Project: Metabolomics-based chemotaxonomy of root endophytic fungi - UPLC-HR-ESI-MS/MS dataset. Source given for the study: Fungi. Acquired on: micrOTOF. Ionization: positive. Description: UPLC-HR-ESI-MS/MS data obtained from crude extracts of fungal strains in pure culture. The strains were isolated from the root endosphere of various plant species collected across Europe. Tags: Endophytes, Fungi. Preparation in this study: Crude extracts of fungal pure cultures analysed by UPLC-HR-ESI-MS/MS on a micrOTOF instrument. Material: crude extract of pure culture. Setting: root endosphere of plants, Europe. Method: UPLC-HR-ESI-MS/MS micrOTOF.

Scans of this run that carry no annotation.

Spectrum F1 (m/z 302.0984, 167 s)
#MZ,Intensity
231.0194,1000
176.0883,963
129.0645,951
131.9157,829
145.0590,768
121.0608,708
157.0783,634
172.9921,634
259.0031,598
156.0055,585

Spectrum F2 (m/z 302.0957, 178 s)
#MZ,Intensity
282.2235,1000
105.0330,893
174.1217,726
146.0014,714
146.0551,679
191.0582,667
165.0167,631
145.0590,583
287.1421,560
225.1302,548

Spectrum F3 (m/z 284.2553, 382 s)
#MZ,Intensity
110.0648,1000
184.1772,667
225.0540,598
199.0051,520
208.9734,510
174.0798,480
250.9509,431
227.1455,304
246.8527,137

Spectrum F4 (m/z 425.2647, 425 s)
#MZ,Intensity
191.0758,1000
183.1100,886
350.1692,874
171.1343,848
131.0782,810
207.0316,785
266.0313,772
423.1077,759
189.0968,709
222.1479,646

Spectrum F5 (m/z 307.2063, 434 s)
#MZ,Intensity
143.0846,1000
169.0965,959
243.1447,933
148.1117,716
155.0234,703
109.0941,689
187.0674,648
197.0299,595

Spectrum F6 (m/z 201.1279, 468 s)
#MZ,Intensity
143.0770,1000
153.0606,792
159.0185,729
129.0717,625

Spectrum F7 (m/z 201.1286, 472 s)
#MZ,Intensity
130.0766,1000
157.0703,988
128.0707,750
141.0709,679
131.8428,428
131.8574,428
131.9011,381
116.9592,190
117.9021,143
189.8749,95

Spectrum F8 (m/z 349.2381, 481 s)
#MZ,Intensity
259.0031,1000
159.0105,879
285.1867,689
217.8710,569
139.0040,552
222.0438,310

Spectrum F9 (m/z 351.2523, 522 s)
#MZ,Intensity
254.0188,1000
145.0973,933
160.0051,907
102.0537,880
119.0913,813
231.1160,747
160.8820,733
128.9635,640
270.1180,613
153.0842,533

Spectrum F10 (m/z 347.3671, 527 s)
#MZ,Intensity
99.0099,1000
99.0035,971
222.0438,971
266.9229,971
158.9945,884
212.8659,855
311.6884,797
135.1301,739
260.1389,725
303.2359,710

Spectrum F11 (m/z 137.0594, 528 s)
#MZ,Intensity
124.9348,1000

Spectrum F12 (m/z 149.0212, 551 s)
#MZ,Intensity
110.8257,1000

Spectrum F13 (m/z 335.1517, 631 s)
#MZ,Intensity
107.0868,1000
188.9920,780
149.0097,707
154.9918,651
169.0139,633
171.1094,542
189.0444,542
146.9854,523
131.0055,477
121.0958,422

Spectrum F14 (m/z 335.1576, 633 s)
#MZ,Intensity
199.0140,1000
130.9909,987
258.1146,987
144.9902,948
184.9452,935
189.0357,909
170.0145,896
181.0019,883
275.1516,818
196.9854,792

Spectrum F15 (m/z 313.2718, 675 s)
#MZ,Intensity
251.1522,1000
95.0871,923
95.0933,631
95.0809,615
267.0890,584
95.0995,277
128.0132,277
95.0747,154
95.1057,138

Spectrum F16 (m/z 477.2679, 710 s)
#MZ,Intensity
209.0836,1000
413.2242,872
197.0478,862
395.2081,807
158.0110,734
334.0878,725
167.9916,679
157.9870,661
171.0346,642
272.1049,615

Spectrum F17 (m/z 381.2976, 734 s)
#MZ,Intensity
318.2597,1000
168.0081,929
324.2246,857
157.0942,657
235.1501,657
158.9785,571
324.1102,514
324.2474,514
379.1624,286

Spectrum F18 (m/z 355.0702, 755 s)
#MZ,Intensity
228.0462,1000
111.0799,887
204.9987,887
182.1401,845
257.0443,775
225.0445,732
256.0270,676
132.9829,648
171.0014,634
251.9379,619
